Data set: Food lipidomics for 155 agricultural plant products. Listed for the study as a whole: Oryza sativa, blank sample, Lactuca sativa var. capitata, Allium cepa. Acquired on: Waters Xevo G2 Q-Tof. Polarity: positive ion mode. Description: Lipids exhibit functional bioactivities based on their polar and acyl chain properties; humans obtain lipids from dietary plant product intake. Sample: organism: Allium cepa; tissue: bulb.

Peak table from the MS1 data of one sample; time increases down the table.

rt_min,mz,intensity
0.65,487.038,4.4e2
0.66,300.966,9.3e2
0.66,114.050,9.1e2
0.66,468.927,4.8e2
0.66,148.032,2.9e2
0.66,381.069,1.0e3
0.66,429.016,7.4e2
0.66,258.942,5.7e2
0.66,268.002,4.7e2
0.66,397.055,4.4e2
0.66,205.073,4.0e2
0.66,152.071,3.8e2
0.66,153.074,3.3e2
0.66,309.049,3.2e2
0.66,178.984,7.3e2
0.66,192.982,6.5e2
0.66,447.026,6.5e2
0.66,300.972,6.3e2
0.66,518.017,3.3e2
0.66,130.034,3.3e2
0.67,359.010,7.2e2
0.67,225.193,6.9e2
0.67,434.953,7.1e2
0.67,466.928,6.0e2
0.67,503.028,3.6e2
0.67,436.958,3.4e2
0.67,339.011,3.1e2
0.67,478.994,2.8e2
0.67,116.983,2.8e2
0.68,325.037,9.3e2
0.68,168.925,5.1e2
0.68,149.025,6.9e2
0.68,228.967,5.8e2
0.68,253.034,3.8e2
0.68,325.024,3.6e2
0.68,387.969,3.4e2
0.69,288.285,9.4e2
0.69,182.986,6.1e2
0.69,155.974,5.9e2
0.69,300.979,5.9e2
0.69,325.043,9.3e2
0.69,429.007,5.8e2
0.70,390.996,8.4e2
0.70,316.979,6.0e2
0.70,171.151,4.4e2
0.70,399.054,3.5e2
0.70,349.957,3.0e2
0.70,127.112,6.0e2
0.70,460.997,4.3e2
0.70,224.955,2.9e2
0.70,383.064,2.8e2
0.70,165.040,1.0e3
0.70,422.972,3.6e2
0.70,242.948,2.9e2
0.71,269.198,9.5e2
0.71,386.963,6.8e2
0.72,431.035,3.0e2
0.72,298.962,8.0e2
0.72,127.105,5.7e2
0.72,307.035,4.6e2
0.72,341.023,4.2e2
0.72,535.013,2.8e2
0.73,348.951,9.2e2
0.73,251.008,8.2e2
0.73,161.008,7.0e2
0.73,196.994,6.4e2
0.73,165.023,3.2e2
0.73,191.055,3.1e2
0.73,177.991,3.0e2
0.73,503.024,2.9e2
0.74,341.016,5.9e2
0.74,115.078,4.8e2
0.74,447.029,4.5e2
0.74,465.100,2.8e2
0.74,476.982,6.1e2
0.74,420.955,5.1e2
0.74,425.089,2.8e2
0.75,197.001,8.9e2
0.75,325.039,8.7e2
0.75,186.934,6.9e2
0.75,422.950,5.5e2
0.75,326.042,3.6e2
0.75,228.967,3.5e2
0.75,171.085,3.1e2
0.75,485.051,4.8e2
0.75,380.935,3.4e2
0.76,422.959,6.9e2
0.76,397.045,6.6e2
0.76,471.148,4.1e2
0.76,267.998,3.9e2
0.76,182.983,3.1e2
0.76,147.931,8.6e2
0.76,268.991,6.1e2
0.76,233.013,3.7e2
0.76,118.088,2.8e2
0.77,380.927,7.2e2
0.77,228.983,4.8e2
0.77,205.068,3.2e2
0.77,309.041,2.8e2
0.77,420.940,8.0e2
0.77,268.187,6.4e2
0.77,210.976,5.7e2
0.77,174.974,3.4e2
0.77,146.020,2.8e2
0.77,466.927,1.0e3
0.77,429.017,8.6e2
0.77,201.042,6.3e2
0.77,355.000,5.7e2
0.77,168.928,5.5e2
0.77,104.979,4.5e2
0.77,386.966,4.5e2
0.77,118.085,3.9e2
0.77,146.981,3.2e2
0.78,115.075,7.5e2
0.78,170.127,5.5e2
0.78,386.973,5.1e2
0.78,307.029,4.7e2
0.78,187.062,3.3e2
0.78,171.147,3.2e2
0.78,129.106,2.9e2
0.78,381.068,9.0e2
0.78,431.032,6.3e2
0.78,190.957,5.5e2
0.78,219.039,4.4e2
0.78,171.091,3.5e2
0.79,471.139,4.2e2
0.79,134.994,6.9e2
0.79,147.933,6.0e2
0.79,190.961,4.4e2
0.79,282.988,4.0e2
0.79,316.977,3.8e2
0.80,258.943,4.5e2
0.80,227.068,4.3e2
0.80,164.027,3.2e2
0.80,421.954,2.8e2
0.80,175.078,7.3e2
0.80,269.014,6.3e2
0.80,144.980,6.0e2
0.80,201.038,4.6e2
0.80,185.047,4.6e2
0.80,425.094,4.1e2
0.80,144.008,3.6e2
0.80,174.967,3.4e2
0.80,242.946,7.2e2
0.80,188.955,5.6e2
0.80,574.951,5.3e2
0.80,116.984,4.9e2
0.80,171.150,4.4e2
0.80,518.024,4.0e2
0.80,449.030,2.9e2
0.81,196.998,9.1e2
0.81,253.024,6.2e2
0.81,422.948,6.0e2
0.81,101.042,4.3e2
0.81,208.957,4.9e2
0.81,180.993,3.2e2
0.81,300.962,3.1e2
0.82,115.057,9.8e2
0.82,153.073,6.8e2
0.82,464.908,5.9e2
0.82,309.026,5.5e2
0.82,390.973,4.5e2
0.82,122.994,3.8e2
0.82,163.023,1.0e3
0.82,149.025,5.4e2
0.83,359.018,6.4e2
0.83,574.941,6.2e2
0.83,205.071,3.1e2
0.83,467.921,9.8e2
0.83,237.042,6.5e2
0.83,431.024,4.8e2
0.84,171.085,5.9e2
0.84,113.095,3.8e2
0.84,462.914,3.8e2
0.84,468.945,2.8e2
0.84,118.998,7.3e2
0.84,357.010,7.3e2
0.84,397.043,7.1e2
0.84,129.100,5.2e2
0.84,309.046,5.0e2
0.84,578.948,4.7e2
0.84,447.031,4.0e2
0.84,462.998,3.1e2
0.84,138.952,4.7e2
0.84,171.082,4.3e2
0.84,468.920,4.0e2
0.84,111.025,3.5e2
0.85,188.957,5.3e2
0.85,134.991,4.4e2
0.85,380.926,4.0e2
0.85,146.023,3.8e2
0.85,282.981,3.1e2
0.85,114.047,6.7e2
0.85,551.003,5.5e2
0.85,518.017,3.6e2
0.85,308.034,3.3e2
0.85,169.086,2.8e2
0.86,201.037,5.8e2
0.86,118.087,5.5e2
0.86,341.017,4.4e2
0.86,147.009,4.2e2
0.86,338.999,3.2e2
0.86,174.973,2.8e2
0.86,487.047,5.0e2
0.86,219.045,4.5e2
0.86,476.984,4.3e2
0.87,285.012,6.3e2
0.87,420.937,4.4e2
0.87,219.027,4.3e2
0.87,386.971,4.1e2
0.87,577.954,3.7e2
0.87,373.012,3.7e2
0.87,343.928,3.4e2
0.87,146.016,3.1e2
0.87,163.027,7.8e2
0.87,226.970,4.3e2
0.88,219.037,4.4e2
0.88,258.947,4.0e2
0.88,264.989,3.2e2
0.88,248.990,3.1e2
0.89,175.079,7.8e2
0.89,115.073,6.3e2
0.89,385.041,5.3e2
0.89,253.023,4.7e2
0.89,157.067,2.9e2
0.89,295.030,2.8e2
0.89,217.016,6.8e2
0.89,251.005,6.6e2
0.89,521.018,5.4e2
0.89,578.952,4.5e2
0.89,155.970,4.1e2
0.89,118.091,3.1e2
0.90,420.948,9.4e2
0.90,179.007,7.5e2
0.90,170.127,7.1e2
0.90,413.038,5.1e2
0.90,478.989,3.4e2
0.90,144.007,3.1e2
0.90,467.915,2.9e2
0.90,171.151,2.8e2
0.90,163.023,1.0e3
0.90,390.984,9.1e2
0.90,237.047,7.0e2
0.90,357.022,5.6e2
0.90,205.067,3.7e2
0.91,210.977,4.5e2
0.91,431.029,3.9e2
0.91,520.023,3.4e2
0.91,519.042,8.9e2
0.91,236.030,3.1e2
0.91,378.995,3.6e2
0.91,548.992,3.5e2
0.92,518.017,3.9e2
0.92,208.966,3.8e2
0.92,114.049,3.8e2
0.92,372.985,3.3e2
0.92,552.002,3.1e2
0.93,463.011,4.3e2
0.93,316.982,3.1e2
0.93,325.023,4.0e2
0.93,155.975,3.5e2
0.93,479.002,3.3e2
0.94,237.030,6.6e2
0.94,159.084,5.5e2
0.94,196.991,3.1e2
0.94,147.931,9.0e2
0.94,432.951,3.2e2
0.95,149.933,7.1e2
0.95,226.968,3.6e2
0.95,157.121,6.8e2
0.95,462.905,4.2e2
0.95,452.917,3.4e2
0.95,219.040,2.8e2
0.96,175.080,8.5e2
0.96,153.072,3.4e2
0.96,518.010,2.8e2
0.96,149.025,6.2e2
0.96,520.017,4.4e2
0.96,268.007,3.6e2
0.96,391.008,3.6e2
0.96,452.318,8.9e2
0.96,386.964,4.5e2
0.97,294.209,8.6e2
0.97,268.995,6.2e2
0.97,115.056,5.3e2
0.97,251.005,4.6e2
0.97,168.927,3.6e2
0.97,548.996,4.4e2
0.97,348.956,3.0e2
0.97,464.919,2.9e2
0.98,298.969,8.4e2
0.98,420.957,8.4e2
0.98,422.955,4.0e2
0.98,517.010,8.5e2
0.98,170.130,5.6e2
0.98,171.147,5.0e2
0.98,452.927,4.5e2
0.98,171.079,4.4e2
0.99,208.957,7.2e2
0.99,226.972,3.8e2
0.99,217.018,7.7e2
0.99,197.004,6.4e2
0.99,429.016,3.6e2
0.99,142.996,6.4e2
0.99,144.003,4.2e2
0.99,153.071,3.7e2
0.99,219.034,3.0e2
1.00,149.931,1.0e3
1.00,520.035,5.2e2
1.00,339.011,5.1e2
1.00,389.992,3.4e2
1.00,302.261,2.8e2
1.00,144.983,7.6e2
1.00,420.950,6.8e2
1.00,146.982,4.6e2
1.00,293.068,3.3e2
1.01,130.047,3.4e2
1.01,101.041,2.8e2
1.01,551.997,2.8e2
1.01,454.918,6.2e2
1.01,373.007,4.0e2
1.01,521.042,2.9e2
1.02,187.138,9.8e2
1.02,302.276,3.3e2
1.02,282.980,3.1e2
1.02,185.043,5.6e2
1.02,263.055,4.4e2
1.02,316.291,3.5e2
1.02,169.090,2.8e2
1.02,161.009,8.6e2
1.03,142.999,7.8e2
1.03,302.269,6.4e2
1.03,197.002,5.7e2
1.03,182.987,4.7e2
1.03,496.877,4.6e2
1.03,307.033,4.3e2
1.03,175.077,6.0e2
1.03,171.153,5.1e2
1.03,169.068,3.6e2
1.03,144.007,3.1e2
1.03,127.112,3.1e2
1.04,294.207,6.6e2
1.04,452.939,5.9e2
1.04,163.026,9.2e2
1.04,454.924,5.1e2
1.04,415.049,2.8e2
1.05,330.941,4.2e2
1.05,144.980,4.1e2
1.05,478.993,3.5e2
1.05,205.058,3.4e2
1.05,226.966,3.3e2
1.05,422.949,3.0e2
1.05,115.077,6.1e2
1.05,487.054,4.5e2
1.06,194.999,5.3e2
1.06,316.287,5.1e2
1.06,233.008,4.5e2
1.06,285.015,3.5e2
1.06,210.976,7.3e2
1.06,130.044,6.0e2
1.06,179.002,5.4e2
1.06,339.001,5.3e2
1.06,188.962,3.8e2
1.06,237.022,3.5e2
1.06,374.916,3.2e2
1.06,251.016,5.4e2
1.06,242.949,3.0e2
1.07,217.017,9.1e2
1.07,553.006,8.3e2
1.07,188.957,6.3e2
1.07,191.063,4.9e2
1.07,146.978,3.4e2
1.07,226.971,3.3e2
1.07,498.909,7.1e2
1.07,171.150,4.1e2
1.07,192.980,3.0e2
1.07,282.974,2.8e2
1.08,115.058,9.8e2
1.08,404.984,3.3e2
1.08,300.972,9.1e2
1.08,420.954,8.6e2
1.08,498.897,6.6e2
1.08,280.968,5.0e2
1.09,517.019,5.6e2
1.09,194.995,5.2e2
1.09,114.049,5.1e2
1.09,487.061,4.3e2
1.09,159.080,3.8e2
1.09,410.968,6.5e2
1.09,267.997,6.5e2
1.09,496.896,9.6e2
1.09,429.017,5.7e2
1.09,115.073,4.2e2
1.09,520.032,2.9e2
1.09,153.074,2.9e2
1.10,551.995,5.7e2
1.10,192.982,4.3e2
1.10,163.025,1.1e3
1.10,187.132,1.0e3
1.10,268.003,9.5e2
